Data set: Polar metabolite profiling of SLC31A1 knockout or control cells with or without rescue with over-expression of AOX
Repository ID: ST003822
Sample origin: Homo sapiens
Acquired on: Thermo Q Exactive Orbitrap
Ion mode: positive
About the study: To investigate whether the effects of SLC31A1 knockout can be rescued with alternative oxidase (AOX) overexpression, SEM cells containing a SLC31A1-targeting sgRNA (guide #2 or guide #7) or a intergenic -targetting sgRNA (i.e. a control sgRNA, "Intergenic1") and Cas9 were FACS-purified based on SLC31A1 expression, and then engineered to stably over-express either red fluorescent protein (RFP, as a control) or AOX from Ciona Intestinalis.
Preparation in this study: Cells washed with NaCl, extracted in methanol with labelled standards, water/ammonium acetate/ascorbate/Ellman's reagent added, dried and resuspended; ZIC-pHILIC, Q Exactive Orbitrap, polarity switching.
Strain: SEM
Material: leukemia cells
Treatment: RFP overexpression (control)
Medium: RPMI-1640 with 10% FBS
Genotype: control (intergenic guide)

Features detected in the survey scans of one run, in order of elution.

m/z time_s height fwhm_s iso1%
528.155 508 6.5e4 16 -
401.212 508 5.2e4 17 -
498.145 508 4.7e4 9 -
381.039 508 4.6e4 9 -
132.070 509 3.2e5 10 -
394.132 509 2.1e5 15 -
196.064 509 1.3e5 12 -
306.098 509 9.5e4 13 -
146.165 509 9.2e4 60 -
385.051 509 9.2e4 10 -
379.043 509 8.6e4 7 -
159.186 509 7.5e4 74 -
322.123 509 6.6e4 10 -
161.165 509 6.4e4 30 -
161.092 509 5.7e4 12 -
179.037 509 5.6e4 9 -
143.081 509 4.7e4 26 -
381.101 509 4.6e4 12 -
75.055 509 3.9e4 14 -
472.145 511 1.4e5 9 -
540.156 511 1.1e5 13 -
362.073 511 1.0e5 10 -
371.040 511 9.3e4 16 -
506.149 511 5.2e4 10 -
305.067 511 5.0e4 10 -
484.165 511 4.9e4 10 -
214.180 511 3.7e4 16 -
133.063 512 3.4e5 13 -
176.092 512 2.9e5 12 -
424.144 512 2.0e5 12 -
542.172 512 1.3e5 12 -
288.055 512 9.5e4 16 -
462.090 512 6.7e4 16 -
173.092 512 6.4e4 19 -
136.022 512 5.8e4 36 -
84.064 512 5.8e4 19 -
227.183 512 5.8e4 29 -
170.118 512 5.6e4 30 -
167.092 512 5.6e4 13 -
187.070 512 5.0e4 6 -
393.290 512 4.8e4 28 -
568.148 514 2.0e5 13 -
356.098 514 1.5e5 6 -
290.134 514 1.4e5 10 -
365.070 514 1.0e5 18 -
510.144 514 9.5e4 22 -
384.093 514 7.7e4 15 -
375.197 514 7.1e4 13 -
71.072 514 5.4e4 13 -
74.023 514 5.1e4 10 -
135.095 515 3.3e5 13 -
98.984 515 1.1e5 6 -
455.121 515 7.0e4 24 -
208.154 515 5.5e4 30 -
294.109 517 2.4e5 12 29
463.088 517 2.0e5 15 26
175.072 517 2.0e5 12 -
258.217 517 1.3e5 16 -
86.096 517 1.1e5 7 -
499.215 517 7.4e4 6 -
429.141 517 5.5e4 19 -
452.320 517 5.2e4 21 -
141.139 517 3.8e4 27 -
251.124 518 2.4e5 12 -
91.058 518 1.6e5 18 -
133.074 518 1.4e5 12 -
432.142 518 1.2e5 7 -
287.076 518 1.2e5 19 -
284.106 518 1.1e5 7 -
123.040 518 1.0e5 34 -
294.089 518 8.8e4 30 -
688.108 518 8.4e4 7 -
120.044 518 5.4e4 10 -
155.081 518 5.4e4 19 -
184.181 518 3.6e4 9 -
98.984 520 1.6e5 12 -
157.074 520 8.7e4 24 -
143.154 520 6.6e4 44 -
442.127 521 3.2e5 6 -
164.091 521 2.3e5 25 -
480.114 521 1.9e5 15 31
86.096 521 1.4e5 12 -
389.027 521 1.4e5 6 -
71.073 521 1.1e5 12 -
131.082 521 9.5e4 15 -
350.107 521 9.4e4 40 -
352.122 521 8.7e4 12 -
305.097 521 8.4e4 97 -
526.140 521 7.1e4 12 -
229.199 521 6.6e4 35 -
469.094 521 5.9e4 30 -
250.988 521 5.5e4 33 -
479.118 521 5.3e4 7 -
284.076 521 4.6e4 16 -
333.064 523 2.6e5 22 -
351.071 523 1.6e5 15 -
367.101 523 1.5e5 9 -
230.079 523 1.3e5 13 -
372.057 523 1.2e5 12 -
345.055 523 1.1e5 12 -
359.058 523 1.0e5 13 -
460.076 523 9.9e4 19 -
351.055 523 9.1e4 19 -
320.096 523 8.8e4 18 -
127.020 523 8.7e4 15 -
101.016 523 7.3e4 6 -
180.087 523 6.2e4 21 -
430.107 523 5.5e4 15 -
261.059 524 3.2e5 15 -
337.093 524 2.9e5 21 -
230.027 524 2.7e5 12 -
296.097 524 2.6e5 75 -
301.052 524 2.5e5 16 -
400.143 524 2.3e5 28 -
279.070 524 2.1e5 19 -
315.068 524 2.0e5 18 -
297.056 524 1.8e5 10 -
285.057 524 1.7e5 16 -
209.077 524 1.7e5 31 -
143.048 524 1.5e5 12 -
208.045 524 1.5e5 18 -
562.103 524 1.4e5 13 -
264.071 524 1.3e5 34 -
364.123 524 1.2e5 40 -
273.058 524 1.2e5 15 -
736.097 524 1.1e5 10 -
424.107 524 1.1e5 40 -
436.107 524 1.0e5 28 -
273.018 524 9.5e4 9 -
400.015 524 8.5e4 13 -
317.047 524 8.4e4 33 -
215.055 524 8.3e4 16 -
173.044 524 8.1e4 9 -
258.084 524 7.9e4 12 -
415.062 524 7.2e4 13 -
183.029 524 7.1e4 13 -
505.118 524 6.8e4 31 -
458.099 524 6.3e4 13 -
501.065 526 3.2e5 6 -
773.069 526 2.5e5 7 -
398.031 526 2.3e5 9 -
289.054 526 2.2e5 19 -
306.081 526 2.1e5 18 -
307.065 526 2.0e5 15 -
322.075 526 2.0e5 24 -
333.106 526 2.0e5 16 -
314.107 526 1.9e5 19 -
611.082 526 1.9e5 10 -
173.056 526 1.7e5 16 -
523.048 526 1.7e5 10 -
156.029 526 1.7e5 21 -
376.050 526 1.5e5 6 -
373.074 526 1.4e5 38 -
350.001 526 1.1e5 10 -
338.085 526 1.1e5 40 -
108.011 526 1.0e5 12 -
408.112 526 9.6e4 46 -
333.069 526 9.3e4 12 -
337.030 526 9.2e4 9 -
158.081 526 8.3e4 31 -
290.086 526 8.1e4 19 -
378.101 526 7.5e4 12 -
101.017 526 7.3e4 31 -
475.047 526 6.7e4 31 -
246.061 526 6.2e4 6 -
282.081 526 5.7e4 15 -
249.060 527 2.2e5 16 -
324.091 527 1.5e5 46 -
312.092 527 1.5e5 22 -
215.066 527 1.3e5 18 -
485.074 527 1.2e5 19 -
253.033 527 9.3e4 7 -
310.039 527 8.7e4 13 -
242.066 527 7.8e4 22 -
329.048 527 7.3e4 13 -
305.049 527 7.3e4 9 -
687.113 527 5.0e4 7 -
248.076 529 2.9e5 19 -
237.006 529 2.6e5 18 -
218.066 529 1.8e5 25 -
335.015 529 1.6e5 13 -
391.017 529 1.3e5 24 -
398.016 529 1.2e5 21 -
176.055 529 1.2e5 37 -
159.029 529 1.1e5 13 -
367.004 529 9.9e4 12 -
508.053 529 9.4e4 21 -
491.101 529 9.1e4 13 -
188.055 529 5.0e4 12 -
255.017 530 2.7e5 16 -
426.123 530 2.0e5 42 -
276.998 530 1.9e5 16 -
270.054 530 1.7e5 21 -
206.066 530 1.6e5 21 -
146.045 530 1.3e5 21 -
243.049 530 1.2e5 25 -
374.129 530 1.2e5 12 -
486.144 530 1.2e5 16 -
323.060 530 1.2e5 13 -
390.102 530 1.2e5 19 -
214.032 530 1.1e5 16 -
405.207 530 1.1e5 15 -
284.097 530 9.4e4 15 -
347.896 530 9.3e4 9 -
567.052 530 8.0e4 13 -
758.073 530 7.9e4 10 -
258.002 530 7.1e4 9 -
111.008 530 6.9e4 9 -
154.050 530 6.9e4 12 -
406.097 530 6.8e4 13 -
456.060 530 6.7e4 13 -
335.091 531 3.1e5 36 -
375.039 531 3.0e5 25 -
380.117 531 1.9e5 21 -
98.984 531 1.9e5 7 -
373.036 531 1.9e5 13 -
258.054 531 1.5e5 37 -
248.035 531 1.5e5 10 -
164.055 531 1.3e5 19 -
320.060 531 1.2e5 21 -
128.034 531 1.2e5 31 -
288.070 531 1.0e5 19 -
417.066 531 9.7e4 31 -
370.096 531 9.2e4 19 -
87.016 531 8.8e4 10 -
366.101 531 8.4e4 13 -
371.058 531 8.3e4 15 -
279.049 531 7.3e4 15 -
207.047 531 5.2e4 12 -
231.097 533 2.5e5 34 -
265.103 533 2.3e5 12 -
236.076 533 2.1e5 15 -
435.018 533 1.5e5 18 -
97.027 533 1.4e5 18 -
395.025 533 1.3e5 15 -
393.081 533 1.3e5 12 -
584.067 533 1.1e5 10 -
409.096 533 1.1e5 40 -
310.076 533 9.2e4 10 -
277.102 533 8.5e4 15 -
291.082 533 8.3e4 7 -
376.066 533 8.2e4 13 -
182.057 533 8.1e4 7 -
299.072 533 7.8e4 30 -
366.082 533 7.7e4 13 -
366.138 533 7.5e4 12 -
203.055 533 6.3e4 10 -
72.081 534 2.8e5 13 -
92.016 534 2.7e5 12 -
370.051 534 1.8e5 21 -
363.062 534 1.7e5 16 -
275.087 534 1.5e5 16 -
470.075 534 1.2e5 15 -
531.093 534 1.2e5 13 -
271.043 534 1.0e5 36 -
386.092 534 8.7e4 10 -
551.074 534 8.4e4 13 -
294.101 534 6.4e4 15 -
503.100 534 5.9e4 28 -
321.079 536 1.5e5 37 -
693.130 536 1.5e5 19 -
460.053 536 1.4e5 34 -
113.023 536 1.3e5 21 -
316.058 536 1.1e5 19 -
375.051 536 8.4e4 19 -
377.028 536 8.3e4 18 -
318.081 536 7.2e4 34 -
364.095 536 6.9e4 6 -
136.022 536 6.7e4 10 -
327.070 537 1.6e5 21 -
430.063 537 1.6e5 18 -
73.789 537 1.2e5 9 -
420.318 537 8.6e4 64 -
309.059 537 6.2e4 25 -
416.067 539 3.2e5 27 -
85.052 539 2.3e5 10 -
112.039 539 2.0e5 16 -
743.084 539 1.2e5 21 -
138.055 539 9.5e4 115 -
331.064 539 8.8e4 22 -
381.101 539 8.3e4 21 -
447.073 539 8.2e4 10 -
257.077 539 8.2e4 37 -
75.031 539 7.5e4 10 -
161.165 539 6.8e4 10 -
412.087 539 6.6e4 16 -
229.118 539 6.5e4 7 -
138.091 539 6.4e4 56 -
428.138 540 3.2e5 31 -
74.023 540 1.6e5 7 -
507.125 540 1.3e5 15 -
308.097 540 9.4e4 47 -
172.074 540 9.3e4 9 -
175.090 540 6.9e4 10 -
208.060 540 6.5e4 12 -
73.790 542 2.4e5 9 -
848.124 542 2.3e5 10 -
102.128 542 2.2e5 16 -
414.123 542 1.6e5 44 -
200.068 542 9.8e4 10 -
347.057 543 2.7e5 37 -
281.061 543 2.5e5 22 -
225.039 543 1.9e5 13 -
789.125 543 1.6e5 7 -
309.092 543 1.3e5 12 -
301.113 543 1.3e5 12 -
190.119 543 1.3e5 12 -
539.172 543 1.2e5 13 -
686.091 543 1.0e5 9 -
70.029 543 1.0e5 12 -
150.084 543 8.2e4 9 -
231.050 543 7.1e4 15 -
250.988 543 6.1e4 25 -
173.080 543 6.0e4 10 -
157.061 545 3.1e5 15 -
492.114 545 2.6e5 13 -
457.129 545 2.3e5 9 -
347.071 545 9.5e4 19 -
463.105 545 9.0e4 24 -
147.056 545 8.6e4 15 -
541.152 545 5.9e4 9 -
265.111 546 2.1e5 37 -
254.087 546 1.4e5 12 -
200.055 546 1.3e5 36 -
245.076 546 1.0e5 30 -
253.092 546 9.4e4 30 -
513.156 546 8.5e4 7 -
195.088 546 7.2e4 10 -
163.133 546 7.0e4 25 -
158.081 546 6.9e4 22 -
157.133 546 6.9e4 19 -
213.039 546 6.2e4 9 -
136.022 546 5.5e4 6 -
91.058 546 5.5e4 13 -
172.116 546 5.4e4 15 -
339.069 548 2.6e5 41 -
315.070 548 9.3e4 9 -
317.077 548 7.3e4 12 -
284.097 548 6.6e4 9 -
491.100 548 6.0e4 22 -
235.634 548 5.9e4 7 -
151.039 548 4.8e4 10 -
190.071 549 2.8e5 12 -
303.069 549 1.5e5 34 -
387.089 549 8.4e4 13 -
178.071 549 7.4e4 18 -
393.289 549 6.6e4 9 -
382.133 549 6.3e4 19 -
141.066 549 5.4e4 22 -
485.071 549 5.4e4 12 -
340.086 551 2.9e5 13 -
473.118 551 2.0e5 9 -
90.091 551 1.9e5 39 -
434.096 551 1.4e5 30 -
305.086 551 1.1e5 18 -
267.097 551 9.8e4 12 -
147.030 551 9.5e4 9 -
259.042 551 7.8e4 6 -
323.144 551 7.7e4 13 -
120.044 551 7.3e4 16 -
461.016 551 7.0e4 10 -
429.062 551 7.0e4 18 -
422.127 551 5.8e4 18 -
182.045 551 4.9e4 13 -
238.092 552 2.8e5 21 -
569.144 552 2.1e5 16 28
276.071 552 1.9e5 37 -
410.072 552 1.3e5 27 -
427.098 552 1.2e5 13 -
345.041 552 1.1e5 15 -
329.047 552 1.1e5 21 -
202.071 552 9.9e4 15 -
396.093 552 7.1e4 15 -
298.039 552 6.4e4 9 -
279.090 552 6.4e4 19 -
461.358 552 5.6e4 12 -
75.100 552 4.4e4 22 -
445.977 552 4.2e4 6 -
407.080 554 2.0e5 27 -
363.052 554 2.0e5 19 -
449.089 554 1.4e5 16 -
414.103 554 1.4e5 9 -
389.069 554 1.3e5 46 -
666.129 554 1.2e5 7 -
447.073 554 9.6e4 19 -
230.066 554 6.0e4 9 -
398.015 554 5.6e4 6 -
274.103 554 5.5e4 12 -
377.070 554 5.1e4 13 -
411.111 554 4.9e4 6 -
378.101 554 4.9e4 12 -
466.098 555 6.7e4 6 -
221.003 555 6.6e4 13 -
360.112 555 6.0e4 9 -
286.113 555 5.5e4 9 -
468.133 555 5.3e4 12 -
120.056 555 4.2e4 12 -
180.087 557 2.5e5 21 -
361.182 557 2.3e5 16 -
304.065 557 7.4e4 19 -
